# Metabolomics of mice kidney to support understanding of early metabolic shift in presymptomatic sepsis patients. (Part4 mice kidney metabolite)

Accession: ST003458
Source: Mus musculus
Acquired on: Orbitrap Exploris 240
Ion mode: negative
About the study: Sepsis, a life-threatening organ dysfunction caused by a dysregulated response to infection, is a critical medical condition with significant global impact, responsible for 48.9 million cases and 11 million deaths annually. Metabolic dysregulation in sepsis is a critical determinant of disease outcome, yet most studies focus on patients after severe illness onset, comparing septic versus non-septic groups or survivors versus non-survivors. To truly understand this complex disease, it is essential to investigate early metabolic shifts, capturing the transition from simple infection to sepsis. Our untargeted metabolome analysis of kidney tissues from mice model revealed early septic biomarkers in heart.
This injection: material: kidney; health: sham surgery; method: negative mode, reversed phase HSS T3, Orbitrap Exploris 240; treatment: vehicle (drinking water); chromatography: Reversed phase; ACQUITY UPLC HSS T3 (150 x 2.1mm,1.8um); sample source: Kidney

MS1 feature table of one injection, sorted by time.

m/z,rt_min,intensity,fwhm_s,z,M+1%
387.986,1.38,7.1e4,5,-,-
272.054,1.38,5.4e4,3,-,-
271.105,1.38,5.2e4,3,-,-
491.103,1.38,4.5e4,3,-,-
152.120,1.39,3.2e5,3,-,-
102.949,1.39,2.7e5,51,-,-
117.019,1.39,7.2e4,3,-,-
346.127,1.39,6.1e4,2,-,-
217.048,1.39,5.0e4,3,-,-
105.019,1.40,2.9e5,3,-,-
145.062,1.40,1.7e5,3,-,-
273.121,1.40,7.9e4,3,-,-
313.953,1.40,6.6e4,3,-,-
315.950,1.40,3.9e4,4,-,-
263.002,1.41,2.6e5,3,-,-
184.986,1.41,1.9e5,3,-,-
261.073,1.41,1.7e5,3,-,-
246.110,1.41,1.1e5,3,-,-
166.975,1.41,7.7e4,3,-,-
186.983,1.41,5.3e4,3,-,-
164.836,1.42,2.7e5,5,-,-
183.849,1.42,9.9e4,4,-,-
339.838,1.42,8.5e4,5,-,-
126.881,1.42,7.8e4,4,-,-
170.871,1.42,7.3e4,5,-,-
187.861,1.42,6.4e4,3,-,-
185.845,1.42,6.3e4,4,-,-
158.847,1.42,5.7e4,5,-,-
317.111,1.42,4.4e4,3,-,-
199.805,1.44,3.1e5,3,-,-
257.819,1.44,2.4e5,3,-,-
255.822,1.44,2.3e5,3,-,-
219.846,1.44,2.1e5,3,-,-
277.904,1.44,1.4e5,3,-,-
221.842,1.44,1.4e5,3,-,-
75.009,1.44,1.3e5,5,-,-
271.915,1.44,1.1e5,5,-,-
170.833,1.44,1.1e5,4,-,-
343.995,1.44,9.0e4,24,1,13
168.836,1.44,8.0e4,3,-,-
172.830,1.44,7.4e4,4,-,-
259.816,1.44,7.1e4,3,-,-
201.802,1.44,6.8e4,4,-,-
303.921,1.44,5.9e4,4,-,-
189.858,1.44,5.8e4,3,-,-
136.910,1.44,5.3e4,4,-,-
301.905,1.44,5.1e4,3,-,-
347.911,1.44,4.4e4,3,-,-
179.842,1.44,4.2e4,3,-,-
220.814,1.44,4.0e4,3,-,-
227.895,1.45,2.2e5,3,-,-
233.078,1.45,1.9e5,3,-,-
163.847,1.45,1.9e5,4,-,-
161.850,1.45,1.7e5,3,-,-
137.899,1.45,1.6e5,3,-,-
197.902,1.45,1.4e5,3,-,-
219.863,1.45,9.4e4,3,-,-
187.874,1.45,8.1e4,3,-,-
129.867,1.45,6.4e4,3,-,-
287.052,1.45,5.6e4,3,-,-
199.899,1.45,5.5e4,3,-,-
235.919,1.45,5.5e4,3,-,-
213.873,1.45,4.2e4,3,-,-
147.030,1.45,4.2e4,5,-,-
111.020,1.45,4.1e4,5,-,-
302.147,1.46,3.3e5,3,1,12
344.947,1.46,1.2e5,6,-,-
319.000,1.46,4.9e4,4,-,-
133.992,1.46,4.6e4,3,-,-
283.078,1.47,2.6e5,3,1,8
160.062,1.47,2.2e5,3,-,-
259.986,1.47,2.2e5,3,-,-
417.917,1.47,2.1e5,3,-,-
219.099,1.47,1.9e5,3,-,-
203.067,1.47,1.5e5,3,-,-
308.971,1.47,1.1e5,4,-,-
267.994,1.47,9.5e4,3,-,-
352.997,1.47,8.9e4,3,-,-
249.957,1.47,8.2e4,3,-,-
241.926,1.47,7.0e4,3,-,-
384.073,1.47,6.9e4,5,-,-
278.088,1.47,6.3e4,4,-,-
142.051,1.47,4.7e4,3,-,-
363.027,1.47,4.5e4,3,-,-
220.083,1.48,2.8e5,3,1,10
119.035,1.48,1.7e5,3,-,-
324.094,1.48,1.5e5,3,-,-
266.088,1.48,1.4e5,3,-,-
103.004,1.48,9.9e4,3,-,-
329.045,1.48,9.2e4,3,-,-
101.024,1.48,9.0e4,5,-,-
317.020,1.48,7.2e4,3,-,-
300.990,1.48,6.9e4,3,-,-
227.937,1.48,4.3e4,3,-,-
301.997,1.48,4.3e4,3,-,-
237.062,1.49,1.3e5,3,-,-
220.988,1.49,4.2e4,4,-,-
354.976,1.49,3.9e4,6,-,-
187.019,1.51,1.7e5,3,-,-
131.035,1.51,1.2e5,3,-,-
263.038,1.51,1.2e5,3,-,-
257.879,1.51,1.0e5,4,-,-
289.973,1.51,1.0e5,3,-,-
231.968,1.51,9.2e4,3,-,-
346.944,1.51,8.1e4,6,-,-
387.986,1.51,6.8e4,4,-,-
171.947,1.51,6.1e4,8,-,-
380.924,1.51,5.0e4,6,-,-
249.847,1.51,4.6e4,8,-,-
382.921,1.51,4.6e4,6,-,-
293.969,1.51,3.9e4,5,-,-
277.904,1.52,3.2e5,3,-,-
309.887,1.52,2.6e5,3,-,-
311.884,1.52,2.4e5,4,-,-
271.915,1.52,2.2e5,3,-,-
110.958,1.52,2.2e5,3,-,-
183.879,1.52,1.9e5,3,-,-
208.856,1.52,1.8e5,3,-,-
352.010,1.52,1.4e5,2,-,-
183.848,1.52,1.3e5,6,-,-
298.914,1.52,1.3e5,3,-,-
178.880,1.52,1.2e5,3,-,-
260.940,1.52,1.2e5,3,-,-
185.876,1.52,1.1e5,3,-,-
185.845,1.52,1.0e5,6,-,-
235.938,1.52,1.0e5,3,-,-
219.009,1.52,9.4e4,5,-,-
351.926,1.52,5.1e4,3,-,-
180.879,1.52,4.4e4,3,-,-
285.938,1.52,4.2e4,8,-,-
199.805,1.53,1.9e5,4,-,-
163.847,1.53,1.9e5,4,-,-
161.850,1.53,1.7e5,4,-,-
255.822,1.53,1.6e5,4,-,-
257.819,1.53,1.5e5,4,-,-
209.834,1.53,1.4e5,4,-,-
221.842,1.53,1.3e5,3,-,-
238.875,1.53,1.2e5,3,-,-
228.846,1.53,1.1e5,4,-,-
187.873,1.53,1.0e5,3,-,-
148.879,1.53,9.7e4,4,-,-
220.814,1.53,9.2e4,4,-,-
129.867,1.53,8.5e4,3,-,-
230.843,1.53,8.5e4,4,-,-
218.817,1.53,7.9e4,5,-,-
165.844,1.53,6.3e4,3,-,-
210.879,1.53,5.8e4,3,-,-
123.878,1.53,5.8e4,4,-,-
347.910,1.53,4.0e4,5,-,-
143.884,1.53,4.0e4,5,-,-
240.872,1.53,3.8e4,4,-,-
307.984,1.54,2.6e5,2,-,-
197.902,1.54,2.3e5,3,-,-
271.105,1.54,1.1e5,3,-,-
219.863,1.54,1.1e5,3,-,-
267.908,1.54,9.0e4,6,-,-
199.899,1.54,8.5e4,6,-,-
123.902,1.54,7.4e4,6,-,-
153.913,1.54,5.9e4,3,-,-
189.870,1.54,5.9e4,5,-,-
213.873,1.54,5.5e4,4,-,-
209.067,1.54,5.3e4,3,-,-
302.055,1.54,5.1e4,3,-,-
248.904,1.54,5.0e4,6,-,-
133.907,1.54,4.9e4,6,-,-
220.909,1.54,4.2e4,4,-,-
169.907,1.54,4.1e4,3,-,-
129.936,1.55,3.1e5,3,-,-
216.099,1.55,1.6e5,4,-,-
287.136,1.55,1.5e5,3,-,-
144.923,1.55,1.5e5,3,-,-
272.027,1.55,1.4e5,3,-,-
101.941,1.55,1.3e5,5,-,-
173.926,1.55,1.2e5,3,-,-
233.042,1.55,1.1e5,3,-,-
159.078,1.55,1.1e5,3,-,-
157.931,1.55,9.7e4,3,-,-
143.935,1.55,9.0e4,4,-,-
85.947,1.55,8.7e4,3,-,-
101.934,1.55,8.0e4,4,-,-
115.921,1.55,7.1e4,5,-,-
119.908,1.55,6.9e4,4,-,-
274.985,1.55,6.8e4,3,-,-
99.926,1.55,6.5e4,3,-,-
189.940,1.55,6.2e4,3,-,-
352.854,1.55,5.7e4,4,-,-
233.078,1.55,5.6e4,3,-,-
229.987,1.55,5.0e4,3,-,-
337.039,1.55,4.9e4,3,-,-
196.941,1.55,4.8e4,40,-,-
158.939,1.55,4.6e4,3,-,-
222.098,1.55,4.5e4,3,-,-
134.895,1.55,4.3e4,5,-,-
99.009,1.56,3.1e5,3,-,-
189.088,1.56,2.4e5,3,-,-
191.020,1.56,1.9e5,3,-,-
277.937,1.56,1.6e5,4,-,-
129.019,1.56,1.4e5,3,-,-
170.941,1.56,1.3e5,56,-,-
287.002,1.56,1.3e5,3,-,-
111.009,1.56,1.2e5,2,-,-
290.099,1.56,1.2e5,2,-,-
142.999,1.56,1.2e5,2,-,-
185.057,1.56,9.6e4,3,-,-
288.935,1.56,8.3e4,2,-,-
208.986,1.56,7.9e4,3,-,-
229.048,1.56,7.6e4,3,-,-
261.025,1.56,6.9e4,2,-,-
299.919,1.56,6.4e4,9,-,-
85.030,1.56,4.2e4,4,-,-
315.885,1.57,2.3e5,3,-,-
317.882,1.57,1.6e5,3,-,-
254.015,1.57,1.0e5,3,-,-
279.908,1.57,1.0e5,3,-,-
325.914,1.57,8.2e4,3,-,-
355.009,1.57,7.1e4,3,-,-
128.878,1.57,6.3e4,6,-,-
102.934,1.57,6.2e4,7,-,-
172.868,1.57,5.9e4,7,-,-
289.937,1.57,5.9e4,3,-,-
511.792,1.57,5.2e4,6,-,-
271.895,1.57,5.2e4,4,-,-
212.882,1.57,4.0e4,4,-,-
253.131,1.59,1.1e5,3,-,-
166.018,1.60,3.1e5,3,-,-
71.014,1.60,1.0e5,5,-,-
331.948,1.60,1.0e5,3,-,-
320.955,1.60,5.3e4,3,-,-
257.879,1.61,2.2e5,4,-,-
222.910,1.61,1.4e5,3,-,-
259.876,1.61,1.4e5,4,-,-
119.035,1.61,1.1e5,4,-,-
177.913,1.61,1.1e5,4,-,-
232.939,1.61,8.3e4,3,-,-
227.937,1.61,7.9e4,4,-,-
159.011,1.61,7.8e4,3,-,-
319.947,1.61,6.3e4,5,-,-
390.870,1.61,5.7e4,5,-,-
125.018,1.62,8.5e4,3,-,-
245.125,1.63,1.8e5,4,-,-
275.089,1.63,1.6e5,3,-,-
207.051,1.63,1.2e5,4,-,-
215.937,1.63,1.1e5,6,-,-
331.916,1.63,6.0e4,2,-,-
197.808,1.65,2.1e5,12,-,-
257.819,1.65,1.7e5,12,-,-
255.822,1.65,1.5e5,12,-,-
199.805,1.65,1.0e5,12,-,-
259.816,1.65,6.1e4,12,-,-
318.094,1.65,4.6e4,4,-,-
116.929,1.66,2.6e5,8,-,-
257.914,1.66,5.6e4,7,-,-
273.910,1.66,5.6e4,7,-,-
189.871,1.67,1.1e5,11,-,-
287.926,1.67,1.1e5,3,-,-
173.093,1.67,7.9e4,4,-,-
289.923,1.67,5.9e4,4,-,-
251.949,1.67,4.7e4,5,-,-
196.029,1.68,4.1e4,4,-,-
132.868,1.70,3.2e5,4,-,-
134.865,1.70,2.6e5,4,-,-
219.845,1.70,2.2e5,12,-,-
301.152,1.70,1.4e5,4,1,11
231.871,1.70,5.3e4,12,-,-
221.842,1.71,1.4e5,12,-,-
161.850,1.72,2.4e5,12,-,-
163.847,1.72,2.4e5,12,-,-
209.834,1.72,2.0e5,11,-,-
187.874,1.72,1.6e5,11,-,-
173.926,1.72,1.3e5,4,-,-
144.923,1.72,1.3e5,4,1,9
238.875,1.72,1.1e5,12,-,-
123.878,1.72,9.8e4,11,-,-
270.911,1.72,9.6e4,4,-,-
85.947,1.72,9.0e4,4,-,-
119.908,1.72,8.9e4,3,-,-
213.873,1.72,8.6e4,11,-,-
165.844,1.72,8.2e4,10,-,-
143.884,1.72,7.3e4,10,-,-
283.856,1.72,6.9e4,11,-,-
272.908,1.72,6.7e4,4,-,-
275.918,1.72,6.4e4,11,-,-
101.934,1.72,6.1e4,3,-,-
115.921,1.72,5.4e4,3,-,-
230.843,1.72,4.9e4,12,-,-
157.863,1.72,4.5e4,11,-,-
134.895,1.72,4.3e4,4,-,-
242.887,1.72,4.2e4,10,-,-
280.939,1.72,4.0e4,3,-,-
99.926,1.72,4.0e4,4,-,-
240.872,1.72,4.0e4,11,-,-
129.936,1.73,3.1e5,4,-,-
199.899,1.73,1.3e5,11,-,-
153.913,1.73,1.1e5,11,-,-
227.937,1.73,1.1e5,3,-,-
293.885,1.73,9.5e4,11,-,-
228.846,1.73,8.1e4,12,-,-
265.890,1.73,7.9e4,11,-,-
303.913,1.73,6.7e4,11,-,-
285.853,1.73,5.2e4,10,-,-
352.854,1.73,4.9e4,11,-,-
169.907,1.73,4.9e4,11,-,-
101.024,1.75,9.6e4,7,-,-
269.879,1.75,9.5e4,6,-,-
252.916,1.75,4.7e4,10,-,-
145.014,1.76,1.4e5,6,-,-
201.136,1.76,1.4e5,4,-,-
157.872,1.76,1.1e5,5,-,-
511.793,1.76,8.8e4,12,1,25
289.937,1.76,8.5e4,5,-,-
279.908,1.76,7.9e4,7,-,-
248.904,1.76,6.7e4,11,-,-
271.876,1.76,6.3e4,7,-,-
344.866,1.76,5.4e4,6,-,-
207.924,1.76,5.3e4,4,-,-
656.715,1.76,4.1e4,10,1,29
182.897,1.76,4.0e4,11,-,-
134.865,1.77,2.6e5,5,-,-
155.874,1.77,1.6e5,5,-,-
136.863,1.77,1.1e5,5,-,-
336.859,1.77,7.8e4,10,-,-
465.787,1.77,6.9e4,12,1,35
265.851,1.77,4.6e4,12,-,-
494.790,1.77,4.3e4,11,1,30
338.859,1.77,4.0e4,11,-,-
220.909,1.78,5.0e4,12,-,-
229.874,1.79,1.7e5,12,-,-
163.941,1.79,1.5e5,28,-,-
230.115,1.79,1.4e5,4,-,-
236.930,1.79,8.1e4,26,-,-
254.982,1.81,2.6e5,3,-,-
261.109,1.81,9.3e4,4,-,-
358.209,1.81,7.3e4,4,-,-
342.088,1.82,4.6e4,3,-,-
251.973,1.83,1.9e5,3,-,-
330.072,1.83,1.8e5,3,-,-
133.014,1.83,1.5e5,4,-,-
299.136,1.83,1.4e5,3,-,-
251.115,1.83,1.3e5,3,-,-
223.109,1.83,1.2e5,3,-,-
241.945,1.83,1.1e5,3,-,-
188.941,1.83,1.0e5,10,-,-
373.927,1.83,1.0e5,3,1,22
143.935,1.83,1.0e5,26,-,-
286.062,1.83,8.6e4,3,-,-
307.000,1.83,7.6e4,3,-,-
361.010,1.83,7.0e4,3,-,-
198.994,1.83,6.9e4,3,-,-
349.867,1.83,6.0e4,10,-,-
229.937,1.83,6.0e4,11,-,-
350.981,1.83,5.6e4,3,-,-
157.931,1.83,4.8e4,10,-,-
234.007,1.83,4.3e4,3,-,-
146.931,1.83,4.3e4,16,-,-
409.904,1.83,4.2e4,3,-,-
270.010,1.84,3.2e5,3,-,-
446.061,1.84,2.9e5,3,1,20
403.141,1.84,2.9e5,2,-,-
250.965,1.84,2.6e5,4,-,-
449.147,1.84,2.3e5,2,-,-
349.119,1.84,1.2e5,3,-,-
517.134,1.84,1.1e5,3,-,-
653.940,1.84,1.1e5,3,1,33
582.866,1.84,1.0e5,4,1,27
278.049,1.84,1.0e5,3,-,-
252.962,1.84,9.6e4,4,-,-
324.036,1.84,9.3e4,3,-,-
303.005,1.84,8.6e4,3,-,-
242.015,1.84,7.9e4,3,-,-
436.032,1.84,7.5e4,3,-,-
103.920,1.84,7.2e4,5,-,-
345.045,1.84,7.0e4,3,-,-
208.972,1.84,6.8e4,3,-,-
491.006,1.84,6.6e4,3,-,-
258.999,1.84,6.5e4,4,-,-
253.971,1.84,6.5e4,3,-,-
349.058,1.84,6.4e4,3,-,-
284.992,1.84,6.0e4,3,-,-
232.041,1.84,5.6e4,3,-,-
243.942,1.84,5.5e4,3,-,-
89.941,1.84,5.4e4,3,-,-
87.925,1.84,5.1e4,6,-,-
417.938,1.84,5.0e4,3,-,-
205.968,1.84,4.9e4,3,-,-
218.013,1.84,4.8e4,3,-,-
215.996,1.84,4.5e4,3,-,-
319.961,1.84,4.4e4,3,-,-
378.929,1.84,4.2e4,4,-,-
335.076,1.84,3.9e4,3,-,-
328.982,1.85,2.4e5,4,-,-
240.937,1.85,2.0e5,5,-,-
242.934,1.85,1.4e5,4,-,-
318.953,1.85,1.0e5,4,-,-
374.987,1.85,9.1e4,5,-,-
276.913,1.85,8.4e4,5,-,-
278.910,1.85,7.6e4,5,-,-
158.908,1.85,6.8e4,9,-,-
213.918,1.85,6.8e4,5,-,-
276.139,1.85,6.6e4,3,-,-
273.972,1.85,6.5e4,3,-,-
